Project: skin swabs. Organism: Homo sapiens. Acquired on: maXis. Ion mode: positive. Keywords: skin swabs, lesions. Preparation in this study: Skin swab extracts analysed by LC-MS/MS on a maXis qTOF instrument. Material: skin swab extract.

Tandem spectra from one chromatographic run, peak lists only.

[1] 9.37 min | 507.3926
strong (>30%): 101.0614 180.8826 220.1989 254.2035 260.1620 274.9142 281.2565 299.0294 299.1729 333.3072 364.7920 403.0703 418.1354 441.8769 450.3762 465.1817 505.4085
medium (5-30%): 426.9553

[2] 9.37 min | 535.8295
strong (>30%): 273.7897 282.2774 489.8083 512.8259
medium (5-30%): 101.0714 264.8879 274.8022 281.2929 316.7916 318.7947 319.7938 363.7854 395.8029 426.7923 453.7982 471.8018 471.9521 490.8011

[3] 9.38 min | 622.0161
strong (>30%): 148.0544 192.9018 206.9632 224.8501 241.0538 263.9438 265.9388 267.2771 308.9322 331.9512 393.9770 443.2653 477.9984 507.3988 535.7255 562.3437 585.3624 619.3609

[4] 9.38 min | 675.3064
strong (>30%): 507.4037
medium (5-30%): 101.0949 117.0891 173.1510 191.0056 191.0404 231.1927 233.1713 291.2122 311.1891 349.1617 465.3508 507.7155 508.4000 552.6448 614.3189 653.0618 653.3417

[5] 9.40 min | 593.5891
strong (>30%): 310.3090 311.3155 327.3374 593.5936
medium (5-30%): 156.9888 222.0925 282.0446 309.3319 328.3453 329.3480 336.3378 339.2441 441.7615 473.8319 553.0202 590.3976 590.5005 591.0751

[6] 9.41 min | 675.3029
strong (>30%): 115.1097 117.0877 173.1486 175.1318 231.1927 291.2209 507.4030
medium (5-30%): 116.1078 159.1348 174.1513 176.8777 199.1642 268.2939 292.8940 293.2159 407.3096 615.5839 673.5117

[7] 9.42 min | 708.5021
strong (>30%): 439.2041 495.2649 551.3303 663.4506 708.5088
medium (5-30%): 173.1505 223.0580 231.1930 327.0710 383.1363 440.2033 496.2571 593.0093 607.3790 608.4153 664.4924 687.4626 706.8576

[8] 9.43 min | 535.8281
strong (>30%): 282.2777 318.7893 364.7841 471.7950 489.8005 512.8188
medium (5-30%): 235.8158 245.8026 272.8044 283.2800 319.7897 336.8005 361.7881 363.7954 408.7858 451.8073 453.7860 491.8674

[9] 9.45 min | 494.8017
strong (>30%): 215.7840 229.7997 274.7936 318.7875 319.7914 381.8165 383.7907 426.8065 453.7794 471.7932 489.8106 490.7940
medium (5-30%): 150.1324 174.8672 190.8698 408.7993 411.9768 477.8446

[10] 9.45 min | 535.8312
strong (>30%): 246.8065 282.2747 316.7971 318.7878 319.8059 363.7882 397.8016 453.7858 471.7877 489.8032 507.8158 512.8196
medium (5-30%): 223.0517 283.2763 309.1240 408.7853 451.7979 487.8011

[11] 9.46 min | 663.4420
strong (>30%): 383.1343 439.2009 440.2021 495.2679 496.2720 507.3965 551.3351 607.3873
medium (5-30%): 188.1175 251.0426 268.2513 282.2712 307.1013 327.0667 328.0764 552.3292 555.3600 608.4037

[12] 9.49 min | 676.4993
strong (>30%): 117.0892 173.1543 175.1307
medium (5-30%): 99.0782 115.0727 115.1070 157.1197 158.1352 159.1306 227.1960 233.1748 247.1920 291.2145 349.2572 408.3035 425.3117 465.3361 559.4477

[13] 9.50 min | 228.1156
strong (>30%): 228.1187
medium (5-30%): 193.1505

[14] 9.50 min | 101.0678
strong (>30%): 100.0745 100.1111 101.0666

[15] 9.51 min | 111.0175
strong (>30%): 97.0102 111.0185
medium (5-30%): 100.0124

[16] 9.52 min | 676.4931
strong (>30%): 115.1095 117.0886 173.1521 175.1311 291.2135 349.2551
medium (5-30%): 87.0783 101.0923 115.0752 116.1126 231.1967 233.1747 234.1719 281.2773 289.2379 307.2563 414.9944 524.3790

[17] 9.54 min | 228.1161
strong (>30%): 228.1169
medium (5-30%): 140.9908 146.9532 163.9652 183.1146 188.9733 190.9815 205.0147 226.2104

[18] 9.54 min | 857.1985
strong (>30%): 855.2045 857.2078
medium (5-30%): 117.0878 136.0041 200.0137 254.9912 333.1797 355.0651 356.0672 357.0657 373.0938 446.1360 447.1168 447.1413 507.0927 687.4275 697.9522 855.6659

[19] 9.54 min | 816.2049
strong (>30%): 355.0649 357.0694 429.1056
medium (5-30%): 117.0865 147.0668 239.0878 283.0270 295.0949 299.0629 301.0674 356.0790 373.0795 415.0250 418.0110 503.1134 717.5113 797.9053 813.6517

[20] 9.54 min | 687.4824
strong (>30%): 115.1091 173.1520 214.1541 233.1718
medium (5-30%): 81.0289 173.1801 231.1977 232.1976 233.1253 272.7020 301.7204 347.2785 388.2774 445.3112 561.3795 569.3050 684.4403 685.4235

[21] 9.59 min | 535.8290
strong (>30%): 282.2764 318.7929 489.8004
medium (5-30%): 113.0001 246.8005 274.7981 289.7877 299.3003 336.8023 363.7899 379.7823 408.7779 426.7909 453.7918 471.8054 490.8015 494.8009 512.8225

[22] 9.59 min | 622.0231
strong (>30%): 126.9630 205.0435 228.1130 289.8557 290.8423 291.9494 299.3092 310.3106 331.9445 342.0335 367.3331 391.2934 399.1465 503.3063 537.7215 540.9930 580.9259 580.9914

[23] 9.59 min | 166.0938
strong (>30%): 120.0813 124.0849 125.0766 149.0692

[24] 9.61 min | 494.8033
strong (>30%): 172.8562 246.8129 318.7858 381.8013 408.7800 453.7833 465.7867 471.8026 489.7982
medium (5-30%): 177.1075 228.9982 251.8092 356.0614 363.7874 388.0516 451.0010 454.7878 489.8356

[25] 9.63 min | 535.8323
strong (>30%): 282.2759 318.7912 363.7838 408.7900 409.7866 453.7812 471.7964 489.8064
medium (5-30%): 227.8417 229.7976 273.7897 274.8003 308.8071 336.7988 397.7974 451.7840 490.8033 533.5268

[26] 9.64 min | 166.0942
strong (>30%): 166.0946
medium (5-30%): 99.0878 124.0815 125.0850

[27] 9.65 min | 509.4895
strong (>30%): 151.1348 226.2110 228.1215 254.2434 256.7810 271.2698 272.8023 282.2701 282.3132 283.2762 290.7912 336.7928 449.3914 451.7825 467.7937 471.7534 484.8671 485.8130

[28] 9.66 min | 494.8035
strong (>30%): 274.7948 318.7868 453.7866 489.8032
medium (5-30%): 111.1123 113.0693 160.9702 216.7993 246.8090 270.3141 283.2337 289.7833 309.8245 363.7813 397.8177 476.7573 487.8091 490.7941

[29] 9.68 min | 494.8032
strong (>30%): 119.9546 256.7978 272.7999 273.7986 274.8074 289.7857 318.7914 377.7870 381.7882 408.7874 471.7908 487.8219 489.8115
medium (5-30%): 172.8662 209.0241 247.7977 400.8000 492.5218

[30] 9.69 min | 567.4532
strong (>30%): 567.4553
medium (5-30%): 107.0576 156.9803 200.9387 204.1284 228.1155 282.2718 310.3073 310.3322 328.0384 419.1296 520.9517 537.5369 564.5722 564.6205 564.6368 565.5635 565.6439
